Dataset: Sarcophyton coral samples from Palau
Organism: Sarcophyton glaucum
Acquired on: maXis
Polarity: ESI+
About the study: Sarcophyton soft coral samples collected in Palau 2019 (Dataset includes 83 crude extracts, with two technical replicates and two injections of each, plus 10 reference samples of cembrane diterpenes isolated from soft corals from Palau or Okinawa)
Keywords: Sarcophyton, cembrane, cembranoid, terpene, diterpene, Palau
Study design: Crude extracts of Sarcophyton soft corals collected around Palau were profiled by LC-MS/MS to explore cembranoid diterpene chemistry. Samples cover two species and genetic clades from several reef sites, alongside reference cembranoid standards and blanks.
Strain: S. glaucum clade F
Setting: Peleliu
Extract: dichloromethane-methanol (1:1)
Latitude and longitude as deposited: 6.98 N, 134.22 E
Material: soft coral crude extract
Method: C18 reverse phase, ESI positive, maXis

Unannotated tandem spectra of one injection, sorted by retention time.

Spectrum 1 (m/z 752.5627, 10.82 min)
m/e;I(rel)
81.035;4
91.021;4
93.036;4
95.052;4
104.074;4
107.053;3
119.056;8
123.087;4
129.027;6
131.057;5
133.073;4
143.058;3
145.074;4
175.126;4
203.157;8
287.219;3
294.301;10
307.286;16
361.264;100
362.266;26
392.287;24
393.285;4
448.318;3
497.304;3
611.546;7
612.549;4
749.584;9
750.578;6

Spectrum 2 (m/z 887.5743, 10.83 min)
m/e;I(rel)
503.240;1
515.242;2
531.236;11
532.240;4
548.240;4
549.247;7
550.251;3
559.233;9
560.235;3
590.251;2
591.260;100
592.263;41
593.266;8
594.266;1
608.263;14
609.270;47
610.273;19
611.278;4
820.631;1
869.564;11
870.565;6
871.570;2
887.574;23

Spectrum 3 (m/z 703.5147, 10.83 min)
m/e;I(rel)
286.133;1
304.141;1
322.154;2
350.150;1
434.287;1
461.246;1
462.276;1
479.258;4
480.258;1
591.387;15
592.388;6
593.393;2
700.554;1
701.552;1
703.514;100

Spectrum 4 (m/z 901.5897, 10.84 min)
m/e;I(rel)
515.241;4
531.233;10
532.240;5
559.233;8
560.239;3
563.264;10
564.266;5
565.239;3
591.260;100
592.263;40
593.266;8
607.256;5
608.253;3
609.236;3
609.266;4
622.277;10
623.286;31
624.290;16
625.267;9
627.255;4
628.246;3
869.559;13
870.565;9
871.574;4
898.607;4
899.643;3
899.712;5
901.589;28

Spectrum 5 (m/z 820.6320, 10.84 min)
m/e;I(rel)
95.051;1
128.114;1
146.957;1
181.027;1
184.051;2
203.159;1
204.161;1
226.935;1
258.128;1
302.130;1
348.136;2
513.305;1
517.380;1
587.515;1
613.549;1
635.531;2
636.546;1
701.606;1
753.603;1
759.537;4
760.537;2
765.554;1
816.654;1
817.545;1
817.612;3
818.614;2
818.653;2
820.631;100

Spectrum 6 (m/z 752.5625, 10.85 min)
m/e;I(rel)
95.053;5
97.032;5
104.076;7
105.039;6
109.068;7
117.044;5
119.056;11
133.075;11
135.087;6
159.092;5
189.142;7
201.143;8
203.157;12
269.211;9
294.303;11
307.286;18
330.269;12
361.264;100
362.267;32
389.289;8
392.285;38
393.285;6
611.538;14
612.541;5
685.545;6
709.505;5
749.602;12
750.591;11

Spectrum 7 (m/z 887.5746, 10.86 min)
m/e;I(rel)
503.243;1
515.241;2
531.237;11
532.241;4
533.248;1
536.239;1
548.238;3
549.248;8
550.250;3
559.234;8
560.236;4
590.253;2
591.259;100
592.263;40
593.265;9
608.263;12
609.270;46
610.273;17
611.278;3
820.632;1
869.562;10
870.567;7
871.571;2
887.573;24

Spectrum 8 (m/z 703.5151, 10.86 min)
m/e;I(rel)
286.131;1
304.142;1
322.155;1
350.149;1
434.283;1
461.246;1
462.282;1
479.257;3
480.260;1
591.387;14
592.389;6
593.391;1
647.452;1
700.557;1
701.548;1
703.515;100

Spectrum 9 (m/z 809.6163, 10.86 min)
m/e;I(rel)
184.051;1
527.357;2
583.261;1
806.609;1
807.619;1
809.615;100

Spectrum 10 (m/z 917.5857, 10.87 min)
m/e;I(rel)
479.237;1
548.235;1
551.173;1
551.262;100
552.268;63
553.274;16
554.268;1
579.261;6
580.273;2
606.247;1
607.252;8
608.261;3
621.270;1
638.277;6
639.283;48
640.285;21
641.283;10
642.281;3
830.576;9
831.582;6
832.572;3
885.557;3
886.571;3
914.662;2
914.715;2
915.678;2
917.583;63

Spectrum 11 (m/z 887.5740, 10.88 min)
m/e;I(rel)
503.241;2
531.236;11
532.240;5
533.243;1
536.247;1
548.241;3
549.248;8
550.250;3
558.225;1
559.233;7
560.234;4
575.265;1
590.251;2
591.260;100
592.263;42
593.266;9
594.266;1
608.264;14
609.270;48
610.273;18
611.276;3
820.627;1
869.564;11
870.564;6
871.569;2
887.575;23

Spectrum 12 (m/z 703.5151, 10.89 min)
m/e;I(rel)
107.052;1
311.263;1
461.248;1
479.259;3
480.256;1
591.387;15
592.389;7
593.399;1
648.461;1
700.563;1
701.527;1
701.567;1
703.514;100

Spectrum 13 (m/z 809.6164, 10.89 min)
m/e;I(rel)
527.360;1
528.363;1
806.622;1
807.615;1
807.656;1
809.616;100

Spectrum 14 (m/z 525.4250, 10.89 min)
m/e;I(rel)
119.057;2
147.090;2
160.097;2
161.106;2
163.119;2
171.094;2
173.111;3
175.124;3
189.142;2
199.128;3
227.162;2
241.125;1
268.286;2
269.170;8
269.210;3
270.181;2
296.323;3
506.572;2
522.513;2
522.593;15
523.409;3
523.598;4
525.424;100

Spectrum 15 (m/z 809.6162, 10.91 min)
m/e;I(rel)
527.354;2
528.361;1
583.246;1
806.609;1
807.592;1
809.615;100

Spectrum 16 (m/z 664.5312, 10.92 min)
m/e;I(rel)
99.010;1
109.067;1
123.036;2
136.042;1
206.130;2
207.130;1
279.105;5
344.281;12
345.289;3
358.303;1
360.300;1
407.266;1
408.283;33
409.286;8
410.280;3
411.282;1
422.296;3
423.301;1
597.455;1
600.532;25
601.534;13
603.456;3
649.513;1
661.481;5
661.544;4
662.490;3
662.549;2
664.531;100

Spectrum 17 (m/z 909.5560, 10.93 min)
m/e;I(rel)
511.248;4
537.223;24
538.224;7
555.237;25
556.233;9
558.226;3
567.214;3
569.244;2
581.215;15
582.217;7
587.265;17
588.264;7
611.250;4
613.244;17
614.244;6
615.246;2
629.219;6
629.255;5
630.245;4
631.253;100
632.259;43
633.255;15
905.627;4
905.731;3
906.638;4
907.516;4
907.692;5
909.557;86

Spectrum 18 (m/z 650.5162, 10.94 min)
m/e;I(rel)
113.029;2
192.116;2
215.160;1
246.205;2
303.218;2
330.266;14
331.269;4
332.283;6
333.284;2
348.276;3
394.268;30
395.168;1
395.268;7
396.267;3
400.044;2
404.310;2
408.286;1
428.363;2
586.515;41
587.519;20
588.518;4
589.442;1
635.493;1
647.438;3
647.553;2
648.451;3
648.506;3
650.515;100

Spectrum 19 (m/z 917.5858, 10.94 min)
m/e;I(rel)
503.241;8
520.245;3
521.251;7
551.265;4
552.274;14
553.271;4
565.244;11
566.248;3
579.260;32
580.262;17
581.266;4
606.245;7
607.256;28
608.259;9
609.263;3
621.271;2
638.267;3
639.282;69
640.286;30
641.288;7
799.555;9
800.563;5
858.566;4
859.575;3
885.559;43
886.561;28
887.562;11
917.586;100

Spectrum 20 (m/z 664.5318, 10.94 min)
m/e;I(rel)
136.047;2
206.129;4
279.105;23
280.109;6
344.281;15
345.284;2
346.301;2
358.299;4
408.284;24
409.286;14
410.273;3
422.301;9
495.264;7
496.269;3
551.321;4
552.340;2
600.531;30
601.532;13
602.483;2
602.535;3
603.459;6
604.466;2
607.393;3
607.464;2
661.481;16
661.527;7
662.486;13
664.533;100

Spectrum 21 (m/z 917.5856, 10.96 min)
m/e;I(rel)
480.248;2
503.241;9
504.242;3
521.253;8
547.233;2
552.271;12
553.276;5
565.244;16
566.246;5
579.259;40
580.263;21
581.267;5
606.247;8
607.255;28
608.257;11
609.261;2
638.275;5
639.283;72
640.285;32
641.289;7
799.556;9
800.561;6
858.572;5
859.576;3
885.558;48
886.563;30
887.567;8
917.585;100

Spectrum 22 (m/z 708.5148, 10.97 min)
m/e;I(rel)
135.090;2
383.132;3
439.199;18
440.204;2
453.331;2
495.263;97
496.266;30
497.267;4
551.327;94
552.330;42
553.333;7
554.343;2
592.385;2
607.391;100
608.394;48
609.401;12
610.400;2
627.504;2
639.493;5
640.502;2
644.562;2
663.455;88
664.459;40
665.468;6
666.471;2
705.520;11
706.514;4
706.552;3

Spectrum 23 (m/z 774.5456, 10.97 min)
m/e;I(rel)
97.031;9
97.069;6
104.075;6
107.054;7
109.044;5
120.937;25
145.971;9
163.983;61
184.053;11
307.286;21
414.272;11
445.266;12
463.216;19
519.372;7
611.548;16
633.523;29
634.523;28
635.528;10
651.526;7
687.498;5
731.504;89
732.504;61
733.512;17
767.462;9
771.571;11
771.615;13
772.576;43
774.547;100

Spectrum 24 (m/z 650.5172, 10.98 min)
m/e;I(rel)
69.032;4
84.992;7
85.997;4
121.036;4
137.066;3
149.106;4
191.156;5
207.153;3
273.163;3
301.199;3
303.218;3
330.265;9
331.265;8
393.260;3
394.267;21
395.176;5
395.266;10
428.372;9
564.436;4
586.515;25
587.521;16
588.531;4
647.432;5
647.544;13
648.439;6
648.527;11
648.740;3
650.518;100

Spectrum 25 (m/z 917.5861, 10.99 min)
m/e;I(rel)
480.250;4
503.241;12
504.247;4
521.252;10
522.256;4
547.233;4
552.272;17
553.275;6
565.243;18
566.249;8
579.260;50
580.264;25
581.266;6
606.249;10
607.255;34
608.259;14
609.260;3
638.275;3
639.282;90
640.286;37
641.289;8
799.557;10
800.562;5
858.569;6
885.559;44
886.563;29
887.566;8
917.585;100

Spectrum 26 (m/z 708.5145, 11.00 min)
m/e;I(rel)
383.135;1
438.294;1
439.199;16
440.200;4
495.263;87
496.266;28
497.269;4
551.327;100
552.331;34
553.335;7
607.391;98
608.395;43
609.395;9
610.398;2
639.493;2
644.557;2
663.455;76
664.459;38
665.463;10
666.463;1
708.519;3

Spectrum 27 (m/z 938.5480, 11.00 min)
m/e;I(rel)
525.208;4
526.220;2
543.223;7
544.227;3
545.215;3
555.186;13
556.190;4
557.188;3
574.243;8
575.239;4
601.230;100
602.232;65
603.231;25
604.233;5
628.221;6
629.228;33
630.228;10
631.226;7
659.278;2
660.243;17
661.248;18
662.246;7
663.251;2
665.252;3
879.529;10
880.538;9
881.536;3
938.544;8

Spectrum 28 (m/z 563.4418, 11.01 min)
m/e;I(rel)
95.016;3
107.053;3
119.056;2
131.057;2
133.074;5
135.089;1
145.074;4
159.092;4
171.093;2
175.122;1
185.109;1
187.128;2
213.136;1
264.250;2
279.215;1
282.271;2
304.289;2
307.189;20
308.194;5
309.203;3
560.402;2
560.457;3
560.517;8
561.383;3
561.449;3
561.490;2
561.535;2
563.441;100

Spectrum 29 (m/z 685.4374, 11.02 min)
m/e;I(rel)
685.437;100

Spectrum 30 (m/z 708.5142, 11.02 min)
m/e;I(rel)
383.132;2
439.197;15
440.199;4
495.262;77
496.266;27
497.268;4
498.271;1
551.327;100
552.330;39
553.335;7
607.390;96
608.394;44
609.398;8
610.400;1
663.454;74
664.458;34
665.462;8
666.460;2
708.516;3
